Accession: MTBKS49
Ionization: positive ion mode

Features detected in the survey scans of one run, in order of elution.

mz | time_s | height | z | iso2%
877.162 | 221 | 3.4e1 | - | -
832.608 | 221 | 3.4e1 | 2 | -
655.076 | 221 | 2.8e1 | - | -
942.060 | 221 | 2.8e1 | - | -
649.079 | 221 | 1.0e2 | 1 | -
845.140 | 221 | 8.5e1 | 1 | -
835.140 | 221 | 5.8e1 | - | -
129.053 | 221 | 5.6e1 | - | -
571.073 | 221 | 4.7e1 | - | -
419.575 | 221 | 3.7e1 | - | -
326.036 | 221 | 2.9e1 | - | -
420.574 | 222 | 2.4e1 | - | -
116.966 | 223 | 3.0e1 | - | -
378.838 | 223 | 2.5e1 | - | -
177.053 | 225 | 4.6e1 | - | -
142.989 | 226 | 4.6e1 | - | -
297.081 | 226 | 3.9e1 | - | -
149.932 | 226 | 7.6e1 | - | -
178.988 | 227 | 5.1e1 | - | -
456.144 | 228 | 8.1e1 | - | -
133.974 | 228 | 4.5e1 | - | -
125.964 | 229 | 6.5e1 | - | -
333.020 | 229 | 6.1e1 | - | -
369.031 | 229 | 4.5e1 | - | -
384.841 | 230 | 3.0e1 | - | -
108.514 | 230 | 2.7e1 | - | -
135.968 | 230 | 2.3e1 | - | -
532.988 | 231 | 9.6e1 | - | -
566.985 | 231 | 2.7e1 | - | -
281.049 | 231 | 2.5e1 | - | -
415.112 | 232 | 6.3e1 | - | -
381.107 | 232 | 5.8e1 | - | -
269.057 | 232 | 5.7e1 | - | -
431.108 | 232 | 8.5e1 | - | -
403.112 | 232 | 3.9e1 | - | -
187.081 | 232 | 2.4e1 | - | -
507.055 | 233 | 1.0e2 | - | -
459.049 | 233 | 7.2e1 | 1 | -
299.001 | 233 | 4.7e1 | - | -
177.050 | 233 | 3.9e1 | - | -
165.054 | 233 | 3.4e1 | - | -
116.961 | 233 | 3.3e1 | - | -
145.046 | 233 | 3.0e1 | - | -
147.044 | 233 | 2.5e1 | - | -
207.061 | 233 | 9.7e1 | - | -
422.160 | 233 | 9.3e1 | - | -
443.086 | 233 | 7.6e1 | - | -
223.054 | 233 | 3.1e1 | - | -
355.110 | 234 | 3.1e1 | - | -
112.956 | 234 | 2.5e1 | - | -
595.162 | 235 | 7.5e1 | - | -
182.961 | 235 | 6.8e1 | - | -
449.100 | 235 | 7.6e1 | - | -
713.084 | 235 | 3.6e1 | - | -
385.835 | 235 | 2.8e1 | - | -
381.837 | 235 | 2.6e1 | - | -
112.014 | 236 | 4.3e1 | - | -
149.930 | 236 | 6.0e1 | - | -
133.974 | 236 | 5.3e1 | - | -
223.057 | 236 | 2.6e1 | - | -
156.987 | 236 | 2.4e1 | - | -
382.837 | 237 | 4.2e1 | - | -
524.150 | 237 | 9.0e1 | 1 | -
207.063 | 237 | 7.1e1 | - | -
354.112 | 237 | 6.5e1 | 1 | -
108.961 | 238 | 2.7e1 | - | -
436.120 | 238 | 6.1e1 | - | -
380.837 | 238 | 3.9e1 | - | -
126.967 | 238 | 3.1e1 | - | -
128.951 | 239 | 5.8e1 | - | -
511.182 | 239 | 2.8e1 | - | -
379.829 | 240 | 2.4e1 | - | -
177.053 | 241 | 4.0e1 | - | -
130.966 | 241 | 5.2e1 | - | -
135.969 | 241 | 2.9e1 | - | -
100.956 | 242 | 2.9e1 | - | -
385.841 | 242 | 2.8e1 | - | -
341.132 | 243 | 2.7e1 | - | -
379.841 | 243 | 2.3e1 | - | -
757.214 | 243 | 7.3e1 | 1 | -
147.935 | 243 | 7.2e1 | - | -
359.143 | 243 | 4.8e1 | - | -
177.054 | 244 | 5.4e1 | - | -
149.023 | 244 | 3.5e1 | - | -
482.152 | 244 | 2.6e1 | - | -
384.836 | 244 | 3.4e1 | - | -
386.830 | 244 | 2.5e1 | - | -
186.952 | 245 | 6.7e1 | - | -
380.841 | 245 | 3.5e1 | - | -
441.027 | 245 | 3.9e1 | - | -
281.045 | 245 | 3.0e1 | - | -
383.834 | 246 | 3.4e1 | - | -
354.115 | 246 | 8.3e1 | - | -
156.990 | 246 | 6.1e1 | - | -
144.027 | 246 | 2.7e1 | - | -
229.045 | 247 | 3.9e1 | - | -
380.833 | 247 | 3.7e1 | - | -
355.110 | 247 | 2.4e1 | - | -
297.076 | 247 | 3.5e1 | - | -
359.148 | 247 | 3.1e1 | - | -
128.949 | 248 | 4.4e1 | - | -
193.044 | 248 | 2.8e1 | - | -
119.958 | 248 | 3.1e1 | - | -
105.036 | 249 | 7.3e1 | - | -
139.986 | 249 | 8.4e1 | - | -
147.932 | 249 | 6.0e1 | - | -
108.514 | 250 | 2.6e1 | - | -
383.839 | 251 | 3.3e1 | - | -
236.283 | 251 | 7.9e1 | - | -
610.152 | 251 | 5.6e1 | - | -
622.112 | 252 | 9.8e1 | - | -
644.077 | 252 | 7.1e1 | - | -
653.075 | 252 | 7.0e1 | 1 | -
687.052 | 252 | 6.8e1 | 1 | -
919.129 | 252 | 5.5e1 | - | -
346.551 | 252 | 5.0e1 | - | -
532.042 | 252 | 4.6e1 | - | -
145.047 | 252 | 4.4e1 | - | -
595.750 | 252 | 4.3e1 | - | -
689.062 | 252 | 4.3e1 | - | -
721.029 | 252 | 3.8e1 | - | -
600.021 | 252 | 3.7e1 | - | -
704.042 | 252 | 3.2e1 | - | -
731.108 | 252 | 2.8e1 | - | -
722.042 | 252 | 2.8e1 | - | -
705.041 | 252 | 2.7e1 | - | -
686.061 | 252 | 2.6e1 | - | -
973.201 | 253 | 7.9e1 | - | -
505.020 | 253 | 6.1e1 | - | -
601.176 | 253 | 4.8e1 | - | -
685.051 | 253 | 3.5e1 | - | -
383.995 | 253 | 3.5e1 | - | -
127.035 | 253 | 3.4e1 | - | -
813.127 | 253 | 3.3e1 | - | -
149.025 | 253 | 2.5e1 | - | -
382.841 | 254 | 2.9e1 | - | -
546.044 | 255 | 4.7e1 | - | -
380.837 | 255 | 3.3e1 | - | -
587.065 | 255 | 3.6e1 | - | -
297.075 | 255 | 3.0e1 | - | -
297.083 | 256 | 3.7e1 | - | -
177.052 | 256 | 6.3e1 | - | -
383.832 | 256 | 2.9e1 | - | -
140.950 | 257 | 9.7e1 | - | -
443.291 | 257 | 6.9e1 | - | -
350.107 | 257 | 3.0e1 | - | -
384.835 | 257 | 2.7e1 | - | -
124.958 | 259 | 2.4e1 | - | -
520.323 | 259 | 3.5e1 | - | -
153.958 | 259 | 2.6e1 | - | -
128.951 | 260 | 6.0e1 | - | -
142.990 | 260 | 4.4e1 | - | -
297.078 | 260 | 3.4e1 | - | -
133.933 | 260 | 2.8e1 | - | -
140.992 | 260 | 9.3e1 | - | -
182.961 | 260 | 6.3e1 | - | -
382.838 | 260 | 3.3e1 | - | -
540.184 | 261 | 4.7e1 | - | -
119.959 | 261 | 3.0e1 | - | -
155.969 | 261 | 2.7e1 | - | -
102.091 | 262 | 3.4e1 | - | -
386.839 | 262 | 2.6e1 | - | -
147.932 | 263 | 8.0e1 | - | -
149.021 | 263 | 4.0e1 | - | -
126.966 | 263 | 3.2e1 | - | -
141.987 | 264 | 3.9e1 | - | -
319.108 | 264 | 3.0e1 | - | -
333.084 | 265 | 7.3e1 | - | -
178.083 | 265 | 5.6e1 | - | -
384.839 | 265 | 3.4e1 | - | -
108.961 | 265 | 3.3e1 | - | -
219.063 | 265 | 3.0e1 | - | -
399.014 | 265 | 3.8e1 | - | -
383.837 | 266 | 3.0e1 | - | -
112.956 | 267 | 2.4e1 | - | -
411.132 | 268 | 4.5e1 | - | -
393.124 | 268 | 2.6e1 | - | -
297.079 | 268 | 3.2e1 | - | -
564.347 | 268 | 2.8e1 | - | -
125.964 | 269 | 6.2e1 | - | -
135.972 | 269 | 2.5e1 | - | -
126.963 | 269 | 2.5e1 | - | -
380.831 | 269 | 3.4e1 | - | -
140.953 | 270 | 8.5e1 | - | -
147.936 | 270 | 6.9e1 | - | -
181.120 | 270 | 5.4e1 | - | -
186.969 | 271 | 9.3e1 | - | -
494.141 | 271 | 6.2e1 | - | -
575.078 | 272 | 3.0e1 | - | -
585.176 | 272 | 6.0e1 | - | -
147.931 | 272 | 5.2e1 | - | -
342.201 | 272 | 3.2e1 | - | -
673.100 | 272 | 2.6e1 | - | -
922.132 | 273 | 9.2e1 | - | -
534.054 | 273 | 8.7e1 | - | -
704.046 | 273 | 7.8e1 | - | -
1789.402 | 273 | 7.5e1 | - | -
715.117 | 273 | 7.3e1 | 1 | -
1206.247 | 273 | 7.2e1 | 1 | -
1796.406 | 273 | 7.1e1 | - | -
701.033 | 273 | 6.0e1 | - | -
669.101 | 273 | 5.2e1 | - | -
1214.734 | 273 | 4.9e1 | - | -
129.056 | 273 | 4.8e1 | - | -
1282.205 | 273 | 4.6e1 | - | -
628.082 | 273 | 3.9e1 | - | -
703.042 | 273 | 3.8e1 | - | -
924.659 | 273 | 3.2e1 | - | -
634.096 | 273 | 3.0e1 | - | -
1340.116 | 273 | 2.9e1 | - | -
1339.130 | 273 | 2.7e1 | - | -
922.653 | 273 | 2.6e1 | - | -
658.209 | 273 | 2.5e1 | - | -
925.642 | 273 | 2.4e1 | - | -
635.081 | 273 | 8.7e1 | - | -
581.867 | 273 | 8.3e1 | - | -
581.687 | 273 | 8.0e1 | - | -
548.061 | 273 | 5.9e1 | - | -
706.043 | 273 | 5.9e1 | - | -
569.071 | 273 | 3.5e1 | - | -
550.058 | 273 | 3.4e1 | - | -
1287.218 | 273 | 3.3e1 | - | -
697.123 | 273 | 2.8e1 | - | -
531.824 | 273 | 2.5e1 | - | -
281.046 | 274 | 2.7e1 | - | -
119.958 | 275 | 3.1e1 | - | -
135.968 | 276 | 2.8e1 | - | -
141.957 | 277 | 1.1e2 | - | -
114.958 | 277 | 4.8e1 | - | -
129.051 | 277 | 2.5e1 | - | -
609.170 | 277 | 9.8e1 | - | -
382.833 | 277 | 3.2e1 | - | -
463.118 | 278 | 3.9e1 | - | -
383.837 | 278 | 2.7e1 | - | -
386.832 | 278 | 2.6e1 | - | -
111.518 | 278 | 2.5e1 | - | -
219.099 | 278 | 2.4e1 | - | -
182.960 | 279 | 6.5e1 | - | -
142.989 | 279 | 3.8e1 | - | -
437.148 | 279 | 3.7e1 | - | -
603.196 | 279 | 3.7e1 | - | -
108.962 | 279 | 2.6e1 | - | -
116.970 | 279 | 2.6e1 | - | -
783.307 | 280 | 3.6e1 | - | -
186.967 | 280 | 1.1e2 | - | -
140.953 | 280 | 8.0e1 | - | -
514.227 | 281 | 4.5e1 | - | -
119.957 | 281 | 3.1e1 | - | -
147.933 | 281 | 6.8e1 | - | -
130.064 | 281 | 3.9e1 | - | -
510.165 | 281 | 2.5e1 | - | -
141.981 | 281 | 2.3e1 | - | -
140.993 | 282 | 8.6e1 | - | -
306.092 | 282 | 2.6e1 | - | -
114.959 | 282 | 4.3e1 | - | -
380.836 | 282 | 3.2e1 | - | -
149.931 | 283 | 6.4e1 | - | -
305.969 | 283 | 7.0e1 | 1 | -
307.959 | 283 | 2.8e1 | - | -
188.106 | 284 | 3.7e1 | - | -
316.973 | 284 | 2.9e1 | - | -
177.052 | 285 | 6.2e1 | - | -
471.121 | 285 | 5.6e1 | - | -
565.061 | 285 | 5.1e1 | - | -
337.100 | 285 | 3.5e1 | - | -
128.951 | 285 | 4.7e1 | - | -
609.066 | 285 | 3.3e1 | - | -
119.961 | 285 | 2.8e1 | - | -
135.968 | 286 | 2.4e1 | - | -
140.950 | 287 | 8.6e1 | - | -
140.995 | 287 | 7.0e1 | - | -
382.840 | 287 | 3.0e1 | - | -
139.987 | 288 | 7.5e1 | - | -
114.962 | 288 | 4.6e1 | - | -
108.959 | 288 | 2.9e1 | - | -
156.990 | 288 | 2.6e1 | - | -
489.130 | 288 | 3.0e1 | - | -
471.130 | 289 | 3.4e1 | - | -
380.843 | 289 | 3.2e1 | - | -
236.948 | 289 | 2.9e1 | - | -
905.139 | 289 | 6.5e1 | - | -
688.262 | 290 | 6.8e1 | - | -
417.966 | 290 | 5.3e1 | - | -
415.010 | 290 | 5.3e1 | - | -
342.085 | 290 | 4.3e1 | - | -
698.190 | 290 | 3.3e1 | - | -
169.973 | 290 | 3.0e1 | - | -
325.053 | 290 | 1.0e2 | - | -
730.074 | 290 | 9.7e1 | 1 | -
323.070 | 290 | 9.6e1 | - | -
392.039 | 290 | 9.5e1 | 1 | -
207.484 | 290 | 7.8e1 | - | -
477.031 | 290 | 7.4e1 | - | -
748.088 | 290 | 7.1e1 | - | -
371.022 | 290 | 6.5e1 | - | -
531.023 | 290 | 6.1e1 | - | -
412.008 | 290 | 6.1e1 | - | -
767.083 | 290 | 4.4e1 | - | -
357.075 | 290 | 4.2e1 | - | -
229.970 | 290 | 4.2e1 | - | -
772.089 | 290 | 3.8e1 | - | -
367.008 | 290 | 3.1e1 | - | -
862.962 | 290 | 2.8e1 | - | -
484.970 | 290 | 2.4e1 | - | -
327.065 | 291 | 6.1e1 | - | -
442.020 | 291 | 4.6e1 | - | -
187.986 | 291 | 4.5e1 | - | -
658.203 | 291 | 3.7e1 | - | -
351.009 | 291 | 3.4e1 | - | -
357.005 | 291 | 3.2e1 | - | -
584.962 | 291 | 2.8e1 | - | -
147.044 | 291 | 2.8e1 | - | -
350.112 | 291 | 9.7e1 | - | -
325.048 | 291 | 7.9e1 | - | -
273.161 | 292 | 3.9e1 | - | -
377.848 | 292 | 2.3e1 | - | -
251.179 | 293 | 3.8e1 | - | -
141.959 | 293 | 8.4e1 | - | -
182.963 | 293 | 5.7e1 | - | -
382.838 | 294 | 3.1e1 | - | -
102.091 | 294 | 2.6e1 | - | -
183.193 | 294 | 5.0e1 | - | -
439.025 | 294 | 3.6e1 | - | -
735.076 | 295 | 1.1e2 | - | -
209.071 | 295 | 5.1e1 | - | -
533.025 | 295 | 3.5e1 | - | -
864.964 | 295 | 3.1e1 | - | -
281.049 | 295 | 2.5e1 | - | -
400.995 | 295 | 9.3e1 | - | -
437.004 | 295 | 4.7e1 | - | -
468.961 | 295 | 3.6e1 | - | -
793.008 | 295 | 2.9e1 | - | -
578.020 | 296 | 7.5e1 | - | -
191.077 | 296 | 3.3e1 | - | -
100.956 | 296 | 4.3e1 | - | -
573.026 | 296 | 3.1e1 | - | -
446.952 | 297 | 1.0e2 | - | -
115.037 | 297 | 9.0e1 | - | -
235.965 | 297 | 8.5e1 | - | -
137.989 | 297 | 7.5e1 | - | -
234.964 | 297 | 7.1e1 | - | -
163.945 | 297 | 6.9e1 | - | -
458.982 | 297 | 6.9e1 | - | -
294.958 | 297 | 6.4e1 | - | -
280.963 | 297 | 5.2e1 | - | -
269.927 | 297 | 4.9e1 | - | -
146.996 | 297 | 4.9e1 | - | -
207.984 | 297 | 4.6e1 | - | -
118.068 | 297 | 3.6e1 | - | -
318.957 | 297 | 3.4e1 | - | -
194.030 | 297 | 3.1e1 | - | -
282.955 | 297 | 3.0e1 | - | -
149.023 | 297 | 2.9e1 | - | -
322.954 | 297 | 6.2e1 | - | -
290.956 | 297 | 3.9e1 | - | -
114.957 | 298 | 4.3e1 | - | -
285.925 | 298 | 4.1e1 | - | -
325.095 | 298 | 2.7e1 | - | -
119.959 | 299 | 2.8e1 | - | -
539.226 | 300 | 2.4e1 | - | -
686.232 | 300 | 2.3e1 | - | -
125.963 | 301 | 5.6e1 | - | -
153.960 | 301 | 2.3e1 | - | -
355.110 | 302 | 7.9e1 | 1 | -
108.962 | 302 | 2.8e1 | - | -
563.061 | 302 | 5.5e1 | - | -
133.930 | 302 | 3.2e1 | - | -
565.065 | 302 | 2.7e1 | - | -
111.517 | 303 | 2.7e1 | - | -
178.989 | 304 | 5.2e1 | - | -
125.964 | 305 | 7.0e1 | - | -
145.955 | 305 | 8.7e1 | - | -
423.198 | 305 | 3.3e1 | - | -
119.959 | 305 | 3.0e1 | - | -
384.828 | 305 | 2.3e1 | - | -
350.110 | 306 | 8.4e1 | 1 | -
384.833 | 306 | 2.7e1 | - | -
512.151 | 306 | 8.2e1 | - | -
128.951 | 306 | 4.8e1 | - | -
140.951 | 307 | 1.0e2 | - | -
140.993 | 307 | 8.8e1 | - | -
383.837 | 307 | 2.8e1 | - | -
141.984 | 308 | 3.0e1 | - | -
651.255 | 310 | 3.2e1 | - | -
112.958 | 310 | 2.4e1 | - | -
182.959 | 310 | 6.2e1 | - | -
126.965 | 310 | 2.5e1 | - | -
517.167 | 311 | 3.1e1 | - | -
116.971 | 311 | 2.9e1 | - | -
142.987 | 311 | 4.2e1 | - | -
472.157 | 312 | 4.4e1 | - | -
108.961 | 312 | 2.4e1 | - | -
113.013 | 312 | 2.4e1 | - | -
382.833 | 313 | 2.8e1 | - | -
114.958 | 313 | 5.7e1 | - | -
512.153 | 314 | 8.4e1 | - | -
297.076 | 314 | 2.8e1 | - | -
380.836 | 314 | 2.7e1 | - | -
617.257 | 314 | 2.6e1 | - | -
124.961 | 315 | 2.6e1 | - | -
